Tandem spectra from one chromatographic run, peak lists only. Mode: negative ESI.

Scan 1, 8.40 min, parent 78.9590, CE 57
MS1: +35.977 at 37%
| m/z | rel. int. |
|---|---|
| 78.9590 | 100 |
| 76.1058 | 1 |
| 75.7074 | 1 |
| 72.9965 | 1 |
| 66.0881 | 1 |
| 56.4640 | 1 |
| 56.1490 | 1 |

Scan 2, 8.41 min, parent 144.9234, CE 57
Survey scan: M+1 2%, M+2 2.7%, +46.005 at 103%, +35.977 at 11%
| m/z | rel. int. |
|---|---|
| 116.1298 | 13 |
| 115.9206 | 100 |
| 103.3483 | 12 |
| 99.9253 | 24 |
| 88.4081 | 11 |
| 88.3319 | 12 |

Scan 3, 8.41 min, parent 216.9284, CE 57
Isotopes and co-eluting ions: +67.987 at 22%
| m/z | rel. int. |
|---|---|
| 199.8506 | 6 |
| 199.1901 | 2 |
| 198.9184 | 12 |
| 116.9285 | 5 |
| 99.9257 | 4 |
| 96.9696 | 93 |
| 87.9935 | 2 |
| 78.9590 | 100 |

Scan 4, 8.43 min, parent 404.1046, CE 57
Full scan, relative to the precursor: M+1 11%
| m/z | rel. int. |
|---|---|
| 387.0801 | 4 |
| 204.2458 | 4 |
| 161.0701 | 3 |
| 100.0664 | 4 |
| 61.9882 | 100 |

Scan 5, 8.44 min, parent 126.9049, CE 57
| m/z | rel. int. |
|---|---|
| 126.9049 | 100 |
| 96.2539 | 1 |
| 93.5779 | 2 |
| 56.5543 | 1 |
| 50.5785 | 1 |

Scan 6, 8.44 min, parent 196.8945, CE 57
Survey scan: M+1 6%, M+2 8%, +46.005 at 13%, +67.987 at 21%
| m/z | rel. int. |
|---|---|
| 196.8943 | 57 |
| 191.8893 | 2 |
| 152.9044 | 46 |
| 116.9283 | 5 |
| 100.0537 | 2 |
| 93.9036 | 2 |
| 78.9590 | 100 |
| 51.0146 | 2 |

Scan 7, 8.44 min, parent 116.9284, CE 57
| m/z | rel. int. |
|---|---|
| 116.9284 | 100 |
| 100.9258 | 1 |
| 99.9258 | 68 |
| 73.0293 | 3 |

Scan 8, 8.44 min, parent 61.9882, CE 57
| m/z | rel. int. |
|---|---|
| 61.9882 | 100 |

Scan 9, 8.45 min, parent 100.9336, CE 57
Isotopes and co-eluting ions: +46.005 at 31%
| m/z | rel. int. |
|---|---|
| 100.9336 | 100 |
| 70.0790 | 29 |

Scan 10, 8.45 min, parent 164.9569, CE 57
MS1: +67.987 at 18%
| m/z | rel. int. |
|---|---|
| 121.9335 | 2 |
| 96.9695 | 100 |
| 78.9590 | 82 |

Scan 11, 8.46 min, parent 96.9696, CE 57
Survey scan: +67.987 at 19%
| m/z | rel. int. |
|---|---|
| 96.9695 | 12 |
| 78.9590 | 100 |

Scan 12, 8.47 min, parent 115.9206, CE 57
| m/z | rel. int. |
|---|---|
| 115.9206 | 77 |
| 99.9257 | 100 |
| 83.9906 | 9 |
| 78.9373 | 7 |

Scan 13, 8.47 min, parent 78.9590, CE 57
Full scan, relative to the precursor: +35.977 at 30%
| m/z | rel. int. |
|---|---|
| 78.9590 | 100 |
| 52.2494 | 1 |

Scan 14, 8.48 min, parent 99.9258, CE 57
| m/z | rel. int. |
|---|---|
| 99.9258 | 100 |
| 60.4452 | 4 |

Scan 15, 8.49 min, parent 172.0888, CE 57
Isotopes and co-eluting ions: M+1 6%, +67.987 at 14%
| m/z | rel. int. |
|---|---|
| 172.0889 | 96 |
| 154.9474 | 27 |
| 104.0657 | 53 |
| 99.9260 | 22 |
| 79.9575 | 100 |
| 77.9767 | 64 |
| 63.9623 | 79 |
| 61.9819 | 24 |

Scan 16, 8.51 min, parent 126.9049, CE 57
| m/z | rel. int. |
|---|---|
| 126.9049 | 100 |
| 117.7668 | 1 |
| 66.6969 | 2 |

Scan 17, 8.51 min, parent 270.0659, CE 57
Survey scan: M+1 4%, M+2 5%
| m/z | rel. int. |
|---|---|
| 266.9716 | 3 |
| 246.1528 | 3 |
| 96.9696 | 100 |
| 78.9590 | 84 |

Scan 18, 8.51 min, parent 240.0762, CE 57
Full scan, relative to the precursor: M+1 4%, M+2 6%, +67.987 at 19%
| m/z | rel. int. |
|---|---|
| 240.0778 | 5 |
| 172.0888 | 100 |
| 113.0180 | 3 |
| 110.0240 | 5 |
| 104.0653 | 9 |
| 79.9571 | 9 |
| 77.9765 | 10 |
| 63.9623 | 9 |
| 59.9171 | 3 |

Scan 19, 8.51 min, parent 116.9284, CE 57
| m/z | rel. int. |
|---|---|
| 116.9284 | 100 |
| 100.9254 | 1 |
| 99.9258 | 67 |
| 99.9051 | 1 |
| 73.0294 | 2 |

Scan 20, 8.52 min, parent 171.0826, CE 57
| m/z | rel. int. |
|---|---|
| 171.0828 | 35 |
| 154.0465 | 9 |
| 105.0720 | 11 |
| 104.0657 | 35 |
| 103.0591 | 28 |
| 89.0166 | 6 |
| 81.9712 | 13 |
| 79.9574 | 100 |
| 77.9766 | 74 |
| 73.0152 | 12 |
| 63.9624 | 89 |
| 63.0049 | 9 |
| 61.9815 | 19 |

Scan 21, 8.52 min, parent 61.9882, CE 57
| m/z | rel. int. |
|---|---|
| 61.9882 | 100 |

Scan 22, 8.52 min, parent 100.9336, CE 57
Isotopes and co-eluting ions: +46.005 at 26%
| m/z | rel. int. |
|---|---|
| 100.9334 | 100 |
| 80.5450 | 51 |
| 63.5774 | 45 |
| 51.7814 | 45 |

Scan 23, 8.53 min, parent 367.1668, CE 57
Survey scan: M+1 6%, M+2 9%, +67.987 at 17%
| m/z | rel. int. |
|---|---|
| 367.1674 | 21 |
| 172.0889 | 100 |
| 104.0660 | 6 |
| 79.9574 | 7 |
| 77.9766 | 9 |
| 77.9075 | 5 |
| 63.9624 | 9 |

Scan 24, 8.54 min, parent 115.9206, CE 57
| m/z | rel. int. |
|---|---|
| 115.9207 | 100 |
| 111.6469 | 8 |
| 99.9258 | 92 |
| 91.7281 | 7 |

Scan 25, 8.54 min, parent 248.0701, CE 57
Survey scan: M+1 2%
| m/z | rel. int. |
|---|---|
| 244.1824 | 2 |
| 151.1320 | 2 |
| 150.0931 | 4 |
| 96.9696 | 100 |
| 88.9228 | 2 |
| 82.0770 | 2 |
| 78.9590 | 81 |
| 51.0015 | 2 |

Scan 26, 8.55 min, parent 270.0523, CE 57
| m/z | rel. int. |
|---|---|
| 270.0521 | 17 |
| 246.2326 | 2 |
| 218.8948 | 4 |
| 171.9960 | 2 |
| 150.0932 | 64 |
| 132.0825 | 3 |
| 132.0603 | 4 |
| 131.0762 | 8 |
| 130.0698 | 2 |
| 118.8695 | 2 |
| 96.9696 | 92 |
| 78.9590 | 100 |

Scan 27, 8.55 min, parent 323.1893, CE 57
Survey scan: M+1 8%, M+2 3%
| m/z | rel. int. |
|---|---|
| 172.0887 | 2 |
| 150.1289 | 2 |
| 150.1134 | 2 |
| 150.0931 | 100 |
| 150.0630 | 2 |
| 133.0657 | 1 |
| 132.0818 | 3 |
| 132.0604 | 2 |
| 131.0760 | 8 |
| 128.0540 | 2 |
| 112.0593 | 3 |
| 106.1032 | 2 |
| 88.0701 | 2 |
| 78.9588 | 3 |

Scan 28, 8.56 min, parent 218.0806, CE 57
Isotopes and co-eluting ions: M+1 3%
| m/z | rel. int. |
|---|---|
| 180.0319 | 3 |
| 150.0930 | 100 |
| 132.0826 | 6 |
| 132.0602 | 3 |
| 131.0760 | 6 |
| 124.8771 | 3 |
| 118.9050 | 3 |
| 112.0594 | 3 |
| 91.1050 | 2 |
| 79.0444 | 3 |

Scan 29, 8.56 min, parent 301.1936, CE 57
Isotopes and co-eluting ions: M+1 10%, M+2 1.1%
| m/z | rel. int. |
|---|---|
| 225.9181 | 6 |
| 218.8970 | 10 |
| 150.0933 | 100 |
| 132.0825 | 8 |
| 131.0766 | 10 |
| 80.8896 | 6 |
| 78.9589 | 7 |

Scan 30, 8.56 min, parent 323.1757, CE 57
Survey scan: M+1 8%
| m/z | rel. int. |
|---|---|
| 323.1756 | 23 |
| 150.1227 | 2 |
| 150.0931 | 100 |
| 150.0574 | 1 |
| 133.0670 | 2 |
| 132.0825 | 5 |
| 132.0604 | 4 |
| 131.0764 | 10 |
| 130.0703 | 3 |
| 128.0549 | 2 |
| 113.0661 | 1 |
| 112.0594 | 3 |
| 106.1036 | 2 |
| 88.0705 | 2 |

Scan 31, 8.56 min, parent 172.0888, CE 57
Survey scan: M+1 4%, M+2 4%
| m/z | rel. int. |
|---|---|
| 172.0889 | 96 |
| 154.0464 | 10 |
| 134.8844 | 4 |
| 109.9935 | 4 |
| 105.0715 | 12 |
| 104.9120 | 5 |
| 104.0655 | 59 |
| 81.9715 | 8 |
| 79.9574 | 100 |
| 77.9765 | 80 |
| 73.0151 | 15 |
| 63.9623 | 94 |
| 63.0768 | 4 |
| 61.9815 | 20 |

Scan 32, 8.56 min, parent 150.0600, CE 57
| m/z | rel. int. |
|---|---|
| 133.0666 | 17 |
| 132.0826 | 50 |
| 132.0605 | 44 |
| 131.0763 | 100 |
| 131.0545 | 16 |
| 130.0700 | 25 |
| 128.0543 | 13 |
| 113.0657 | 18 |
| 112.0595 | 36 |
| 111.0532 | 12 |
| 106.1033 | 29 |
| 88.0706 | 24 |
| 87.0642 | 17 |
| 76.0374 | 14 |

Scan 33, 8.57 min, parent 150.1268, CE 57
| m/z | rel. int. |
|---|---|
| 133.0667 | 16 |
| 132.0827 | 57 |
| 132.0605 | 46 |
| 131.0764 | 100 |
| 131.0544 | 15 |
| 130.0700 | 29 |
| 128.0546 | 16 |
| 113.0659 | 20 |
| 112.0595 | 39 |
| 111.0530 | 14 |
| 106.1034 | 31 |
| 88.0707 | 26 |
| 87.0642 | 16 |
| 76.0373 | 14 |

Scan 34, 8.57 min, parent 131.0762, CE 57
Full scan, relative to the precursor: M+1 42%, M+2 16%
| m/z | rel. int. |
|---|---|
| 131.0764 | 100 |
| 112.0593 | 21 |
| 104.9123 | 9 |
| 103.0810 | 11 |
| 88.0705 | 13 |

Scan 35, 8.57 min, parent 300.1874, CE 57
| m/z | rel. int. |
|---|---|
| 278.9186 | 22 |
| 198.0799 | 19 |
| 150.0929 | 100 |
| 149.0871 | 94 |
| 131.0766 | 21 |

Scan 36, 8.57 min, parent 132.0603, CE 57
| m/z | rel. int. |
|---|---|
| 132.0602 | 100 |
| 112.0592 | 13 |
| 85.0487 | 9 |

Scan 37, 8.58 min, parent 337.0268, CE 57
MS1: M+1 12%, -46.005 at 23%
| m/z | rel. int. |
|---|---|
| 273.9944 | 100 |
| 246.0000 | 23 |
| 242.1911 | 8 |
| 230.0043 | 37 |
| 218.0049 | 25 |
| 180.1259 | 8 |
| 115.9208 | 17 |
| 101.8948 | 8 |
| 99.9258 | 71 |
| 96.9696 | 18 |
| 78.9590 | 26 |
| 71.0062 | 8 |

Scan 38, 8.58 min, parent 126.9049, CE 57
| m/z | rel. int. |
|---|---|
| 126.9049 | 100 |
| 120.1591 | 2 |
| 98.9214 | 1 |
| 94.9052 | 1 |
| 70.9790 | 2 |

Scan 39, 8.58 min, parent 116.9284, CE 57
| m/z | rel. int. |
|---|---|
| 116.9284 | 100 |
| 102.8792 | 1 |
| 100.9259 | 1 |
| 99.9258 | 70 |
| 73.0293 | 3 |

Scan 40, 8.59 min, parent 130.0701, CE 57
| m/z | rel. int. |
|---|---|
| 130.0697 | 100 |
| 99.9261 | 64 |
| 97.4601 | 66 |
| 81.5303 | 57 |
| 57.1693 | 58 |

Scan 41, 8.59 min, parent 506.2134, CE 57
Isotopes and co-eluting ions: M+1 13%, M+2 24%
| m/z | rel. int. |
|---|---|
| 371.7197 | 9 |
| 367.9781 | 10 |
| 355.1132 | 100 |
| 338.0853 | 32 |
| 321.0609 | 67 |
| 274.0485 | 9 |
| 261.1551 | 9 |
| 236.8191 | 9 |
| 204.9958 | 9 |
| 190.0082 | 64 |
| 158.9256 | 15 |
| 133.0669 | 12 |
| 98.8968 | 9 |
| 78.9589 | 17 |

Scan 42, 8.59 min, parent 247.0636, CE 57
| m/z | rel. int. |
|---|---|
| 205.5757 | 9 |
| 96.9695 | 100 |
| 78.9590 | 86 |
| 62.8316 | 8 |
| 62.4009 | 8 |
| 57.4784 | 7 |

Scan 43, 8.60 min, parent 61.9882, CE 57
| m/z | rel. int. |
|---|---|
| 61.9882 | 100 |

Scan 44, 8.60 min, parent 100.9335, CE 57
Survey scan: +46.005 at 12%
| m/z | rel. int. |
|---|---|
| 100.9335 | 100 |
| 61.4937 | 31 |
| 54.7909 | 29 |

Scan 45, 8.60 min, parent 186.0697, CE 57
| m/z | rel. int. |
|---|---|
| 150.0930 | 100 |
| 106.9445 | 46 |
| 99.9256 | 94 |
| 97.9314 | 99 |
| 93.0990 | 48 |
| 78.9593 | 87 |

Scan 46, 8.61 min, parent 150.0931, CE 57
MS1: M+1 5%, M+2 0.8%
| m/z | rel. int. |
|---|---|
| 150.0931 | 100 |
| 133.0664 | 5 |
| 132.0826 | 23 |
| 132.0602 | 21 |
| 131.0764 | 48 |
| 131.0541 | 8 |
| 130.0700 | 14 |
| 128.0546 | 7 |
| 113.0660 | 9 |
| 112.0594 | 14 |
| 111.0531 | 6 |
| 106.1032 | 14 |
| 88.0706 | 10 |
| 76.0372 | 5 |

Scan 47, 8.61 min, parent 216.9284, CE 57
| m/z | rel. int. |
|---|---|
| 198.9186 | 13 |
| 149.0863 | 6 |
| 99.9253 | 3 |
| 96.9696 | 84 |
| 96.8927 | 3 |
| 78.9590 | 100 |
| 50.0418 | 3 |

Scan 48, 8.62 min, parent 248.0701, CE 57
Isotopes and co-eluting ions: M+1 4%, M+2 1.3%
| m/z | rel. int. |
|---|---|
| 219.9871 | 2 |
| 150.0936 | 4 |
| 99.9256 | 1 |
| 96.9899 | 1 |
| 96.9696 | 100 |
| 78.9590 | 83 |

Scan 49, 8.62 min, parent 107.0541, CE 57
| m/z | rel. int. |
|---|---|
| 107.0541 | 51 |
| 83.9995 | 3 |
| 75.0310 | 100 |
| 73.0154 | 67 |

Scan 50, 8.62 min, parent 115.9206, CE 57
| m/z | rel. int. |
|---|---|
| 115.9206 | 100 |
| 106.4393 | 5 |
| 99.9258 | 82 |
| 67.3159 | 5 |
| 60.0097 | 6 |

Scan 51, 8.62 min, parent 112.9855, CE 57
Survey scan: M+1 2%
| m/z | rel. int. |
|---|---|
| 112.9855 | 4 |
| 68.9957 | 100 |

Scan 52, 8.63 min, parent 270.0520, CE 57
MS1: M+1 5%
| m/z | rel. int. |
|---|---|
| 270.0528 | 22 |
| 225.9024 | 2 |
| 222.1179 | 3 |
| 162.8856 | 3 |
| 150.0930 | 100 |
| 132.0829 | 8 |
| 132.0608 | 5 |
| 131.0762 | 8 |
| 96.9696 | 66 |
| 78.9591 | 95 |
| 71.9399 | 3 |

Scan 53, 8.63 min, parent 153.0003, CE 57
| m/z | rel. int. |
|---|---|
| 153.0004 | 11 |
| 125.6507 | 5 |
| 110.3343 | 5 |
| 89.0044 | 100 |
| 74.6096 | 4 |
| 66.5988 | 5 |
| 64.1229 | 5 |
| 53.3406 | 5 |
| 52.0113 | 5 |

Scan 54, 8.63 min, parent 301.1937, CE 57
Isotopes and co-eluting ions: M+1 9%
| m/z | rel. int. |
|---|---|
| 260.8555 | 16 |
| 218.8960 | 30 |
| 214.2613 | 20 |
| 177.9270 | 17 |
| 167.1737 | 17 |
| 150.0931 | 100 |
| 78.9589 | 36 |
| 65.9878 | 15 |
| 63.8845 | 15 |
| 50.0290 | 15 |

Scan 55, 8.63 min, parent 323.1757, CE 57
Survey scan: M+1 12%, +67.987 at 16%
| m/z | rel. int. |
|---|---|
| 323.1766 | 22 |
| 176.1180 | 4 |
| 150.0931 | 100 |
| 132.0831 | 6 |
| 132.0606 | 4 |
| 131.0761 | 10 |
| 94.9280 | 3 |
| 84.9872 | 3 |
| 78.9590 | 10 |

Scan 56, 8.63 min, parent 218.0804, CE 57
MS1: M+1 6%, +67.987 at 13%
| m/z | rel. int. |
|---|---|
| 150.0930 | 100 |
| 150.0632 | 4 |
| 131.0756 | 8 |
| 117.9399 | 4 |
| 91.9626 | 4 |
| 79.9483 | 4 |
| 58.9249 | 5 |

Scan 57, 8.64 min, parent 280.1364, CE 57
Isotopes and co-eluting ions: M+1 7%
| m/z | rel. int. |
|---|---|
| 280.1360 | 51 |
| 150.0931 | 100 |
| 132.0826 | 8 |
| 132.0609 | 6 |
| 131.0759 | 7 |
| 107.0541 | 62 |
| 87.1094 | 5 |
| 78.9589 | 6 |
| 75.0309 | 9 |
| 73.0155 | 11 |

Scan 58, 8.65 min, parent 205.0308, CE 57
| m/z | rel. int. |
|---|---|
| 115.9202 | 6 |
| 99.9259 | 11 |
| 96.9697 | 100 |
| 78.9591 | 73 |

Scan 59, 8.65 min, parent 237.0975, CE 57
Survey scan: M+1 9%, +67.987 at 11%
| m/z | rel. int. |
|---|---|
| 237.0975 | 19 |
| 193.9078 | 4 |
| 136.9309 | 2 |
| 116.9288 | 4 |
| 109.9680 | 2 |
| 107.0541 | 100 |
| 78.9589 | 4 |
| 75.0309 | 11 |
| 73.0153 | 15 |
| 72.9919 | 2 |

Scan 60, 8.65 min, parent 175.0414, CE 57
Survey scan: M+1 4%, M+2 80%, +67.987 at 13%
| m/z | rel. int. |
|---|---|
| 107.0541 | 100 |
| 100.0635 | 3 |
| 78.9590 | 29 |
| 75.0310 | 15 |
| 73.0153 | 20 |

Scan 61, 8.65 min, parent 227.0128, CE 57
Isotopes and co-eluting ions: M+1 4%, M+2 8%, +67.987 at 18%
| m/z | rel. int. |
|---|---|
| 227.0137 | 17 |
| 209.0025 | 4 |
| 206.7935 | 3 |
| 142.9925 | 5 |
| 123.9505 | 4 |
| 107.0541 | 94 |
| 96.9696 | 86 |
| 92.9956 | 5 |
| 78.9590 | 100 |
| 75.0310 | 6 |
| 73.0154 | 13 |

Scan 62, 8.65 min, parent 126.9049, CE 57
| m/z | rel. int. |
|---|---|
| 126.9049 | 100 |
| 81.9145 | 1 |

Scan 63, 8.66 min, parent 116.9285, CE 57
| m/z | rel. int. |
|---|---|
| 116.9285 | 100 |
| 99.9258 | 82 |
| 73.0294 | 2 |
| 50.9432 | 1 |

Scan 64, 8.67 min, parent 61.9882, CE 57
| m/z | rel. int. |
|---|---|
| 61.9882 | 100 |

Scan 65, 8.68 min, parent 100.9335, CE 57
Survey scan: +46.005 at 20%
| m/z | rel. int. |
|---|---|
| 100.9333 | 100 |
| 81.9697 | 36 |

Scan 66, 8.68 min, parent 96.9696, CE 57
| m/z | rel. int. |
|---|---|
| 96.9696 | 12 |
| 78.9590 | 100 |

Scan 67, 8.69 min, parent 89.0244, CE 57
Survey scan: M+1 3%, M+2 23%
| m/z | rel. int. |
|---|---|
| 89.0244 | 100 |

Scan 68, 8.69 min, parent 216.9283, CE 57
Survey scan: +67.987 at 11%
| m/z | rel. int. |
|---|---|
| 199.8514 | 6 |
| 198.9171 | 12 |
| 178.9024 | 4 |
| 116.9285 | 7 |
| 99.9558 | 2 |
| 99.9257 | 6 |
| 96.9695 | 91 |
| 83.9868 | 2 |
| 78.9590 | 100 |
| 56.9924 | 2 |

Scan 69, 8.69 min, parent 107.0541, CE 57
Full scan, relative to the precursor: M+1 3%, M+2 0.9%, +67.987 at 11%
| m/z | rel. int. |
|---|---|
| 107.0540 | 47 |
| 75.0310 | 100 |
| 73.0153 | 68 |
| 72.0089 | 3 |

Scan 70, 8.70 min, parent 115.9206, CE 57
| m/z | rel. int. |
|---|---|
| 115.9207 | 98 |
| 106.3535 | 8 |
| 99.9258 | 100 |

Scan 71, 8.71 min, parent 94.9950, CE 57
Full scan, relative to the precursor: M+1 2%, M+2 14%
| m/z | rel. int. |
|---|---|
| 94.9951 | 100 |
| 77.9537 | 11 |
| 76.9701 | 11 |

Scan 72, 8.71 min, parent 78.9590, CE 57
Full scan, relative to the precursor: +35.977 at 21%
| m/z | rel. int. |
|---|---|
| 78.9590 | 100 |

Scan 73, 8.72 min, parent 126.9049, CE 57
| m/z | rel. int. |
|---|---|
| 126.9049 | 100 |
| 71.2920 | 1 |

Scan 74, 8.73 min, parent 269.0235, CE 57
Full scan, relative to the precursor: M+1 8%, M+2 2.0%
| m/z | rel. int. |
|---|---|
| 269.0230 | 4 |
| 251.0146 | 2 |
| 178.7909 | 1 |
| 149.0646 | 100 |
| 149.0277 | 2 |
| 132.1091 | 2 |
| 131.0543 | 11 |
| 130.0477 | 12 |
| 129.0416 | 3 |
| 105.0747 | 35 |
| 104.9230 | 2 |
| 100.0693 | 2 |
| 96.9698 | 5 |
| 78.9590 | 19 |

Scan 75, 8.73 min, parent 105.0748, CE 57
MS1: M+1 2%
| m/z | rel. int. |
|---|---|
| 105.0747 | 100 |
| 64.8736 | 14 |
| 52.4720 | 12 |
| 50.9407 | 11 |

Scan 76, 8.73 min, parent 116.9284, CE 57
| m/z | rel. int. |
|---|---|
| 116.9285 | 100 |
| 99.9258 | 72 |
| 89.0014 | 1 |
| 73.0294 | 3 |

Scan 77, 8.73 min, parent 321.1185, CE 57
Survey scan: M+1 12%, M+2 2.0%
| m/z | rel. int. |
|---|---|
| 321.1189 | 14 |
| 171.0464 | 31 |
| 149.0645 | 100 |
| 131.0544 | 9 |
| 130.0478 | 10 |
| 129.0412 | 3 |
| 119.9494 | 1 |
| 105.0749 | 31 |
| 102.0527 | 2 |
| 78.9587 | 1 |

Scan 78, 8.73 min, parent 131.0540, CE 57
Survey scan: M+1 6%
| m/z | rel. int. |
|---|---|
| 131.0541 | 100 |
| 53.9957 | 6 |

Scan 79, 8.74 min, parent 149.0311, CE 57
| m/z | rel. int. |
|---|---|
| 131.0540 | 18 |
| 130.0477 | 20 |
| 129.0418 | 5 |
| 105.0963 | 2 |
| 105.0748 | 100 |

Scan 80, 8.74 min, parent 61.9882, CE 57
| m/z | rel. int. |
|---|---|
| 61.9882 | 100 |

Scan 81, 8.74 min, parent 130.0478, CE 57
| m/z | rel. int. |
|---|---|
| 130.0477 | 100 |
| 74.9592 | 5 |
| 51.9701 | 4 |

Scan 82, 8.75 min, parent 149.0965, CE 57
| m/z | rel. int. |
|---|---|
| 131.0540 | 17 |
| 130.0477 | 23 |
| 129.0416 | 4 |
| 105.0958 | 1 |
| 105.0747 | 100 |

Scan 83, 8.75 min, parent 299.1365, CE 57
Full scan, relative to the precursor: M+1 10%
| m/z | rel. int. |
|---|---|
| 218.4763 | 100 |
| 154.7185 | 53 |
| 97.5561 | 52 |
| 78.9590 | 100 |
| 65.4540 | 41 |
| 56.6576 | 46 |
| 54.8450 | 46 |

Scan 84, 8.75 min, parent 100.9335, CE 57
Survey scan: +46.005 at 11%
| m/z | rel. int. |
|---|---|
| 100.9335 | 100 |
| 66.9737 | 30 |

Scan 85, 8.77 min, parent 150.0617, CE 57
| m/z | rel. int. |
|---|---|
| 133.0673 | 2 |
| 132.0580 | 28 |
| 131.0755 | 1 |
| 131.0515 | 31 |
| 130.0450 | 5 |
| 107.0876 | 9 |
| 107.0795 | 2 |
| 106.1025 | 1 |
| 106.0782 | 100 |
| 106.0577 | 2 |
| 105.0748 | 27 |

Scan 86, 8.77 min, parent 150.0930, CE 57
| m/z | rel. int. |
|---|---|
| 150.0917 | 2 |
| 133.0665 | 2 |
| 132.0580 | 31 |
| 131.0516 | 31 |
| 130.0452 | 6 |
| 107.0873 | 15 |
| 107.0793 | 2 |
| 106.0998 | 1 |
| 106.0782 | 100 |
| 105.0748 | 28 |

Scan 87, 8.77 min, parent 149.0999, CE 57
| m/z | rel. int. |
|---|---|
| 131.0540 | 19 |
| 130.0479 | 24 |
| 129.0415 | 3 |
| 105.0963 | 2 |
| 105.0748 | 100 |
| 86.0343 | 1 |

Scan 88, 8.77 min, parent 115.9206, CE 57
| m/z | rel. int. |
|---|---|
| 115.9205 | 98 |
| 99.9257 | 100 |
| 77.2699 | 8 |
| 72.3561 | 9 |
| 68.1526 | 11 |
| 66.9043 | 8 |

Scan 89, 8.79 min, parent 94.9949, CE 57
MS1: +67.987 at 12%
| m/z | rel. int. |
|---|---|
| 94.9951 | 100 |
| 79.2595 | 21 |
| 68.0572 | 19 |
| 65.4694 | 17 |
| 63.0403 | 21 |
| 56.1298 | 20 |
| 53.2020 | 17 |

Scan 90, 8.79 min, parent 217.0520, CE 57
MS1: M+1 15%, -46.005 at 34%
| m/z | rel. int. |
|---|---|
| 199.8516 | 4 |
| 198.9180 | 13 |
| 171.0467 | 15 |
| 149.0644 | 30 |
| 146.1372 | 3 |
| 130.0482 | 4 |
| 116.9285 | 6 |
| 105.0749 | 10 |
| 96.9696 | 91 |
| 91.8858 | 2 |
| 78.9590 | 100 |
| 69.0138 | 2 |

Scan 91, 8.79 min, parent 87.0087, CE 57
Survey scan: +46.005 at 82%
| m/z | rel. int. |
|---|---|
| 55.8267 | 100 |

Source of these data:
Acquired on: Thermo Q Exactive HF hybrid Orbitrap
Run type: blank
Study: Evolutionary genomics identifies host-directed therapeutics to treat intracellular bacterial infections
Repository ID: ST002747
